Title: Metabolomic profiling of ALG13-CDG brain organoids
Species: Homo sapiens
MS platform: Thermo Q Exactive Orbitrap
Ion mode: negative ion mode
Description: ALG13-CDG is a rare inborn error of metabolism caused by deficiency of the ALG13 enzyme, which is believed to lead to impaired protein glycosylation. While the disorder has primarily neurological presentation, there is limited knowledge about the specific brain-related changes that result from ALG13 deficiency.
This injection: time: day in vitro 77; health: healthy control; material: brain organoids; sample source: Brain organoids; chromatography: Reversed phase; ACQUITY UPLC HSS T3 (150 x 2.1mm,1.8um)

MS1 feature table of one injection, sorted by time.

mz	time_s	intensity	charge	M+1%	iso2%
119.035	558	7.1e6	-	-	-
129.039	558	6.7e6	1	3	-
208.983	558	5.6e6	1	3	-
185.012	558	3.0e6	-	-	-
226.012	558	2.9e6	1	5	-
146.983	558	2.5e6	-	-	-
234.914	558	2.0e6	-	-	-
260.025	558	1.9e6	1	28	-
204.965	558	1.6e6	-	-	-
130.051	558	1.5e6	-	-	-
231.915	558	1.2e6	-	-	-
205.963	558	1.1e6	-	-	-
160.062	558	1.1e6	-	-	-
247.994	558	6.9e5	-	-	-
206.961	558	6.0e5	-	-	-
283.041	558	5.8e5	-	-	-
274.924	558	5.6e5	-	-	-
78.959	559	7.7e6	-	-	-
232.914	559	1.3e6	-	-	-
210.038	559	9.6e5	-	-	-
148.980	559	7.9e5	-	-	-
233.915	559	6.8e5	-	-	-
141.017	559	1.4e7	-	-	-
228.916	559	1.1e6	-	-	-
230.914	559	6.7e5	-	-	-
231.027	560	7.4e5	-	-	-
188.005	560	5.0e5	-	-	-
208.983	560	5.6e6	1	3	-
122.907	560	6.8e5	-	-	-
253.030	560	6.3e5	-	-	-
115.921	561	1.5e7	-	-	-
171.002	561	1.1e6	-	-	-
341.025	561	5.7e5	-	-	-
134.943	561	5.4e5	-	-	-
261.038	562	3.1e6	1	8	-
157.012	562	6.2e5	-	-	-
431.036	563	1.4e6	1	15	-
103.040	563	1.2e7	-	-	-
78.959	564	9.4e6	-	-	-
343.019	564	8.3e6	1	7	2
283.020	564	5.0e6	1	7	-
201.017	564	1.7e6	-	-	-
130.944	564	7.3e6	-	-	-
268.983	564	5.4e6	1	4	-
173.011	564	3.4e6	-	-	-
132.946	565	1.7e6	-	-	-
133.051	565	1.2e6	-	-	-
215.054	565	1.1e6	-	-	-
99.009	565	8.5e5	-	-	-
103.040	566	1.5e7	-	-	-
270.931	566	3.6e6	1	11	-
206.983	566	5.2e5	-	-	-
115.921	566	1.7e7	1	2	-
103.040	567	1.5e7	-	-	-
273.038	567	1.1e6	-	-	-
130.957	567	8.8e5	-	-	-
230.962	567	5.8e5	-	-	-
253.009	567	6.6e6	-	-	-
290.965	567	2.3e6	-	-	-
228.965	567	2.1e6	-	-	-
365.001	567	9.2e5	-	-	-
103.040	568	1.5e7	-	-	-
130.944	568	8.6e6	-	-	-
313.044	570	1.2e6	1	10	-
87.009	571	1.5e7	-	-	-
213.908	571	7.7e5	-	-	-
281.004	571	7.1e5	-	-	-
320.061	571	5.1e5	-	-	-
130.944	571	9.3e6	-	-	-
298.142	572	7.5e5	-	-	-
194.095	572	1.8e6	1	14	34
158.939	572	5.9e5	-	-	-
99.009	573	8.9e5	-	-	-
154.928	574	1.4e6	-	-	-
171.003	574	7.2e5	-	-	-
300.048	574	2.9e6	1	12	-
280.168	574	6.6e5	-	-	-
235.973	575	4.1e6	1	7	-
236.971	575	2.8e6	-	-	-
176.056	575	2.5e6	1	7	-
199.022	575	2.0e6	-	-	-
80.917	575	1.9e6	-	-	-
78.919	575	1.5e6	-	-	-
216.928	575	1.3e6	-	-	-
87.009	575	1.4e7	-	-	-
234.976	575	7.3e6	-	-	-
140.012	575	1.9e6	-	-	-
174.947	575	6.6e5	-	-	-
168.991	576	1.6e6	-	-	-
208.950	576	5.4e5	-	-	-
87.009	577	1.6e7	-	-	-
235.979	577	5.0e5	-	-	-
98.974	578	5.3e5	-	-	-
130.944	578	9.0e6	-	-	-
217.083	578	8.8e6	-	-	-
99.009	578	9.6e5	-	-	-
306.083	579	8.3e5	-	-	-
75.009	579	2.7e6	-	-	-
478.090	580	2.4e6	1	17	-
306.065	580	1.5e6	-	-	-
